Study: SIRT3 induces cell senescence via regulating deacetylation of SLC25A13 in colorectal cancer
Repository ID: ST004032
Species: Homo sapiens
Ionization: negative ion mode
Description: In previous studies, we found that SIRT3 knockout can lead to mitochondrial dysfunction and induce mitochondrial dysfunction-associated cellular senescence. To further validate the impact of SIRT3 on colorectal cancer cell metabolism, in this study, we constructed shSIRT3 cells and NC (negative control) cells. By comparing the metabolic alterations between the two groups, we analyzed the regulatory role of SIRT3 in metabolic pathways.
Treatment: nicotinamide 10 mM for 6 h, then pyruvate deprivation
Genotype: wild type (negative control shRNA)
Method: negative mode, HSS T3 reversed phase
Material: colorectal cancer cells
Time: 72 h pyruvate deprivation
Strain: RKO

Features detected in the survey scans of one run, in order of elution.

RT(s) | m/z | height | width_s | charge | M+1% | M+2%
154 | 606.5570 | 2.0e5 | 4 | - | - | -
154 | 372.9938 | 2.0e5 | 15 | - | - | -
154 | 191.0293 | 1.9e5 | 13 | - | - | -
154 | 316.9836 | 1.6e5 | 11 | - | - | -
154 | 284.9562 | 1.5e5 | 21 | - | - | -
154 | 295.9462 | 1.4e5 | 9 | - | - | -
154 | 108.0184 | 1.4e5 | 14 | - | - | -
155 | 273.9647 | 1.0e6 | 17 | - | - | -
155 | 244.0450 | 9.1e5 | 10 | - | - | -
155 | 286.0546 | 7.7e5 | 12 | - | - | -
155 | 217.9297 | 5.0e5 | 19 | - | - | -
155 | 309.9880 | 4.3e5 | 11 | - | - | -
155 | 124.0134 | 3.7e5 | 9 | - | - | -
155 | 789.0325 | 3.0e5 | 15 | - | - | -
155 | 310.9960 | 2.5e5 | 10 | - | - | -
155 | 702.0511 | 2.5e5 | 9 | - | - | -
155 | 513.0730 | 2.4e5 | 6 | - | - | -
155 | 346.9723 | 2.3e5 | 9 | - | - | -
155 | 265.0695 | 2.2e5 | 13 | - | - | -
155 | 284.9252 | 2.2e5 | 17 | - | - | -
155 | 297.9632 | 1.9e5 | 10 | - | - | -
155 | 343.9695 | 1.8e5 | 8 | - | - | -
155 | 355.9933 | 1.7e5 | 8 | - | - | -
155 | 169.0488 | 1.4e5 | 9 | - | - | -
156 | 121.0276 | 1.5e6 | 23 | - | - | -
156 | 272.9566 | 1.2e6 | 18 | - | - | -
156 | 257.0766 | 9.2e5 | 12 | - | - | -
156 | 198.0252 | 5.9e5 | 18 | - | - | -
156 | 226.0108 | 5.5e5 | 16 | - | - | -
156 | 383.9382 | 4.6e5 | 11 | - | - | -
156 | 298.9043 | 2.8e5 | 21 | - | - | -
156 | 229.9589 | 2.3e5 | 15 | - | - | -
156 | 185.0299 | 2.3e5 | 16 | - | - | -
156 | 796.0283 | 2.1e5 | 14 | - | - | -
156 | 134.8927 | 1.9e5 | 9 | - | - | -
156 | 112.0021 | 1.5e5 | 5 | - | - | -
157 | 135.0347 | 1.0e6 | 25 | - | - | -
157 | 134.9781 | 5.4e5 | 8 | - | - | -
157 | 135.0362 | 5.0e5 | 16 | - | - | -
157 | 275.9579 | 4.4e5 | 25 | - | - | -
157 | 697.9648 | 3.6e5 | 80 | - | - | -
157 | 236.9549 | 3.2e5 | 24 | - | - | -
157 | 362.9894 | 3.1e5 | 14 | - | - | -
157 | 93.0268 | 2.3e5 | 17 | - | - | -
157 | 317.9914 | 2.2e5 | 8 | - | - | -
157 | 257.9921 | 2.2e5 | 14 | - | - | -
157 | 290.9545 | 2.2e5 | 6 | - | - | -
157 | 197.0299 | 2.1e5 | 7 | - | - | -
157 | 149.0074 | 2.0e5 | 7 | - | - | -
157 | 665.0609 | 1.9e5 | 10 | - | - | -
157 | 231.0972 | 1.9e5 | 16 | - | - | -
157 | 135.0406 | 1.8e5 | 10 | - | - | -
157 | 430.9758 | 1.4e5 | 8 | - | - | -
158 | 279.9523 | 1.2e6 | 25 | - | - | -
158 | 251.0409 | 9.8e5 | 10 | - | - | -
158 | 325.9577 | 8.3e5 | 25 | - | - | -
158 | 764.0911 | 4.1e5 | 23 | - | - | -
158 | 134.0214 | 3.8e5 | 27 | - | - | -
158 | 266.0271 | 3.6e5 | 11 | - | - | -
158 | 282.9605 | 3.4e5 | 27 | - | - | -
158 | 129.0305 | 3.0e5 | 5 | - | - | -
158 | 798.0292 | 2.4e5 | 12 | - | - | -
158 | 144.0283 | 1.9e5 | 19 | - | - | -
158 | 342.9615 | 1.8e5 | 6 | - | - | -
158 | 155.0332 | 1.8e5 | 12 | - | - | -
158 | 606.5465 | 1.7e5 | 8 | - | - | -
158 | 256.0927 | 1.6e5 | 12 | - | - | -
158 | 96.0184 | 1.5e5 | 11 | - | - | -
159 | 289.0666 | 5.4e5 | 16 | - | - | -
159 | 182.9894 | 4.3e5 | 10 | - | - | -
159 | 233.0067 | 4.0e5 | 22 | - | - | -
159 | 135.0815 | 3.8e5 | 5 | - | - | -
159 | 260.9328 | 3.4e5 | 12 | - | - | -
159 | 277.9354 | 2.5e5 | 10 | - | - | -
159 | 231.0132 | 2.1e5 | 4 | - | - | -
159 | 650.5158 | 2.0e5 | 12 | - | - | -
159 | 275.8439 | 2.0e5 | 7 | - | - | -
159 | 305.9304 | 1.8e5 | 8 | - | - | -
159 | 315.9290 | 1.5e5 | 18 | - | - | -
160 | 659.9872 | 1.3e6 | 81 | - | - | -
160 | 694.9597 | 3.7e5 | 77 | - | - | -
160 | 630.0577 | 3.5e5 | 76 | - | - | -
160 | 246.0160 | 2.4e5 | 13 | - | - | -
160 | 214.9270 | 2.4e5 | 8 | - | - | -
160 | 301.9358 | 1.7e5 | 5 | - | - | -
161 | 277.8409 | 2.0e5 | 8 | - | - | -
161 | 194.9227 | 2.0e5 | 10 | - | - | -
161 | 310.1008 | 2.0e5 | 15 | - | - | -
161 | 158.0440 | 1.9e5 | 11 | - | - | -
161 | 271.0560 | 1.7e5 | 9 | - | - | -
161 | 709.9916 | 1.6e5 | 9 | - | - | -
161 | 224.8255 | 1.3e5 | 14 | - | - | -
161 | 199.9796 | 1.2e5 | 11 | - | - | -
162 | 604.0570 | 3.8e5 | 56 | - | - | -
162 | 510.5166 | 2.2e5 | 17 | - | - | -
162 | 105.9339 | 1.7e5 | 20 | - | - | -
162 | 178.9761 | 1.4e5 | 10 | - | - | -
162 | 136.9078 | 1.2e5 | 12 | - | - | -
162 | 222.8284 | 1.2e5 | 8 | - | - | -
163 | 511.0202 | 3.7e5 | 16 | - | - | -
163 | 506.9709 | 3.7e5 | 11 | - | - | -
163 | 205.8381 | 2.9e5 | 5 | - | - | -
163 | 605.5855 | 2.1e5 | 9 | - | - | -
163 | 145.9288 | 1.4e5 | 8 | - | - | -
164 | 96.8355 | 3.6e5 | 7 | - | - | -
164 | 726.9704 | 2.6e5 | 12 | - | - | -
164 | 661.9900 | 2.4e5 | 20 | - | - | -
164 | 507.7953 | 2.3e5 | 12 | - | - | -
164 | 352.8523 | 2.1e5 | 11 | - | - | -
164 | 252.9151 | 2.0e5 | 16 | - | - | -
164 | 336.8573 | 1.9e5 | 6 | - | - | -
164 | 657.0737 | 1.8e5 | 45 | - | - | -
164 | 153.0175 | 1.6e5 | 8 | - | - | -
164 | 451.9449 | 1.5e5 | 15 | - | - | -
164 | 191.8535 | 1.4e5 | 10 | - | - | -
165 | 197.8063 | 5.5e5 | 25 | - | - | -
165 | 195.8092 | 5.1e5 | 10 | - | - | -
165 | 199.8033 | 3.4e5 | 16 | - | - | -
165 | 207.8352 | 2.3e5 | 8 | - | - | -
165 | 420.0078 | 1.8e5 | 16 | - | - | -
165 | 216.8755 | 1.5e5 | 10 | - | - | -
165 | 164.9552 | 1.3e5 | 9 | - | - | -
166 | 384.0309 | 7.1e5 | 15 | - | - | -
166 | 461.9736 | 6.3e5 | 19 | 1 | 9 | 27
166 | 168.0648 | 6.2e5 | 14 | - | - | -
166 | 707.9983 | 4.7e5 | 63 | 1 | 24 | -
166 | 644.0259 | 4.3e5 | 78 | - | - | -
166 | 307.8546 | 3.4e5 | 14 | - | - | -
166 | 659.4864 | 3.0e5 | 16 | - | - | -
166 | 814.0557 | 2.5e5 | 18 | 2 | 123 | -
166 | 258.9146 | 2.4e5 | 8 | - | - | -
166 | 460.0266 | 2.2e5 | 12 | - | - | -
166 | 511.7901 | 1.8e5 | 19 | - | - | -
166 | 580.0275 | 1.6e5 | 36 | - | - | -
166 | 102.9468 | 1.6e5 | 17 | - | - | -
166 | 643.5180 | 1.5e5 | 16 | - | - | -
166 | 186.0755 | 1.4e5 | 9 | - | - | -
167 | 116.9266 | 1.7e6 | 7 | - | - | -
167 | 430.0361 | 3.1e5 | 17 | - | - | -
167 | 205.9343 | 2.1e5 | 18 | - | - | -
167 | 452.0443 | 2.0e5 | 13 | - | - | -
167 | 722.9860 | 1.9e5 | 19 | - | - | -
167 | 279.8566 | 1.9e5 | 4 | - | - | -
167 | 363.8743 | 1.7e5 | 11 | - | - | -
167 | 217.1178 | 1.3e5 | 10 | - | - | -
167 | 236.9282 | 1.2e5 | 6 | - | - | -
168 | 725.1049 | 3.9e5 | 15 | 1 | 33 | -
168 | 241.8828 | 2.5e5 | 22 | - | - | -
168 | 277.8595 | 2.2e5 | 14 | - | - | -
168 | 447.0263 | 2.0e5 | 13 | - | - | -
168 | 970.1302 | 1.9e5 | 14 | - | - | -
168 | 704.0000 | 1.6e5 | 13 | - | - | -
168 | 620.0506 | 1.6e5 | 14 | - | - | -
168 | 378.0440 | 1.4e5 | 16 | - | - | -
168 | 97.0276 | 1.3e5 | 7 | - | - | -
168 | 623.0697 | 1.2e5 | 12 | - | - | -
169 | 101.0226 | 1.8e6 | 7 | - | - | -
169 | 565.0453 | 1.4e6 | 78 | - | - | -
169 | 99.0068 | 1.0e6 | 8 | - | - | -
169 | 243.8799 | 2.1e5 | 10 | - | - | -
169 | 704.9997 | 2.0e5 | 11 | - | - | -
169 | 502.9768 | 1.8e5 | 14 | - | - | -
169 | 164.0560 | 1.8e5 | 7 | - | - | -
169 | 605.6002 | 1.7e5 | 10 | - | - | -
170 | 815.5603 | 1.8e5 | 10 | - | - | -
170 | 532.9862 | 1.8e5 | 9 | - | - | -
170 | 991.1095 | 1.8e5 | 13 | - | - | -
170 | 362.0306 | 1.6e5 | 13 | - | - | -
170 | 547.0624 | 1.4e5 | 5 | - | - | -
171 | 606.5556 | 2.4e5 | 9 | - | - | -
171 | 172.0962 | 1.8e5 | 10 | - | - | -
171 | 825.5498 | 1.6e5 | 9 | - | - | -
171 | 150.0401 | 1.2e5 | 19 | - | - | -
172 | 969.1290 | 4.8e5 | 17 | - | - | -
172 | 199.0959 | 1.4e5 | 13 | - | - | -
172 | 533.9927 | 1.3e5 | 10 | - | - | -
173 | 302.0981 | 4.8e5 | 18 | - | - | -
173 | 502.0577 | 2.7e5 | 13 | - | - | -
173 | 631.5285 | 2.0e5 | 13 | - | - | -
173 | 138.0542 | 1.3e5 | 8 | - | - | -
173 | 116.9760 | 1.2e5 | 6 | - | - | -
174 | 566.0492 | 2.7e5 | 29 | - | - | -
174 | 535.0345 | 1.6e5 | 13 | - | - | -
175 | 116.9266 | 1.7e6 | 8 | - | - | -
175 | 121.0276 | 1.6e6 | 21 | 1 | 11 | -
175 | 261.9405 | 1.0e6 | 21 | 1 | 10 | -
175 | 402.9931 | 3.5e5 | 73 | - | - | -
175 | 364.0805 | 2.7e5 | 13 | - | - | -
175 | 610.0813 | 2.3e5 | 58 | - | - | -
176 | 632.5274 | 1.7e6 | 66 | - | - | -
176 | 134.0453 | 1.6e6 | 16 | - | - | -
176 | 99.0069 | 1.3e6 | 19 | - | - | -
176 | 116.0334 | 1.1e6 | 11 | - | - | -
176 | 147.0280 | 6.6e5 | 8 | - | - | -
176 | 606.5643 | 2.1e5 | 5 | - | - | -
176 | 284.9302 | 1.8e5 | 20 | - | - | -
176 | 269.9099 | 1.3e5 | 12 | - | - | -
176 | 350.1078 | 1.2e5 | 14 | - | - | -
177 | 233.9336 | 4.2e5 | 20 | - | - | -
177 | 635.0312 | 4.2e5 | 34 | - | - | -
